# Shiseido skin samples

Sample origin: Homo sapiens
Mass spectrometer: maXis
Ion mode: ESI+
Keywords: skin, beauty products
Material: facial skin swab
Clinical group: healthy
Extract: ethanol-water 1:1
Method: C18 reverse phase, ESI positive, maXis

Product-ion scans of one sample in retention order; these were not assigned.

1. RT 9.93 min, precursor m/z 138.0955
Ion m/z & RelativeIntensity \\
96.080 & 999 \\
122.062 & 999 \\
123.076 & 466 \\
123.003 & 375 \\

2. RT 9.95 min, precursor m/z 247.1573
Ion m/z & RelativeIntensity \\
124.086 & 999 \\
125.084 & 130 \\
206.137 & 70 \\
165.113 & 60 \\
124.046 & 53 \\
125.107 & 44 \\
109.064 & 41 \\

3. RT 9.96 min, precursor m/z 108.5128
Ion m/z & RelativeIntensity \\
88.022 & 999 \\
98.012 & 513 \\
89.961 & 397 \\
106.015 & 269 \\
97.010 & 267 \\
96.002 & 234 \\
98.955 & 226 \\
79.014 & 199 \\
88.004 & 193 \\
97.030 & 183 \\
87.005 & 151 \\
100.011 & 148 \\
89.009 & 119 \\

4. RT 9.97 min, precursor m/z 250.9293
Ion m/z & RelativeIntensity \\
232.928 & 999 \\
214.918 & 541 \\
222.942 & 264 \\
186.925 & 255 \\
176.933 & 223 \\
228.958 & 140 \\
215.925 & 99 \\
225.056 & 91 \\
224.947 & 84 \\
229.822 & 83 \\
240.959 & 81 \\
158.924 & 75 \\
231.894 & 73 \\
216.922 & 73 \\
193.963 & 71 \\
233.929 & 70 \\
226.948 & 61 \\
84.959 & 59 \\
151.979 & 56 \\
242.971 & 56 \\
227.929 & 52 \\
234.922 & 52 \\

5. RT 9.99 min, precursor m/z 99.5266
Ion m/z & RelativeIntensity \\
88.022 & 999 \\
97.028 & 875 \\
79.017 & 409 \\
87.003 & 308 \\
88.003 & 129 \\
97.010 & 128 \\
96.007 & 103 \\
91.026 & 77 \\
90.018 & 52 \\
77.996 & 51 \\
84.938 & 49 \\
90.009 & 48 \\

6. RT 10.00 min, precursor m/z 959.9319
Ion m/z & RelativeIntensity \\
859.314 & 999 \\
717.004 & 885 \\
889.052 & 841 \\
177.112 & 824 \\
501.289 & 745 \\
809.383 & 736 \\
290.182 & 728 \\
605.296 & 728 \\
754.669 & 587 \\
674.948 & 561 \\
880.910 & 552 \\
891.977 & 517 \\
727.214 & 465 \\
434.215 & 421 \\
890.155 & 342 \\
672.310 & 298 \\
855.792 & 298 \\
579.713 & 281 \\
821.652 & 281 \\
331.048 & 167 \\
492.494 & 158 \\
646.751 & 158 \\
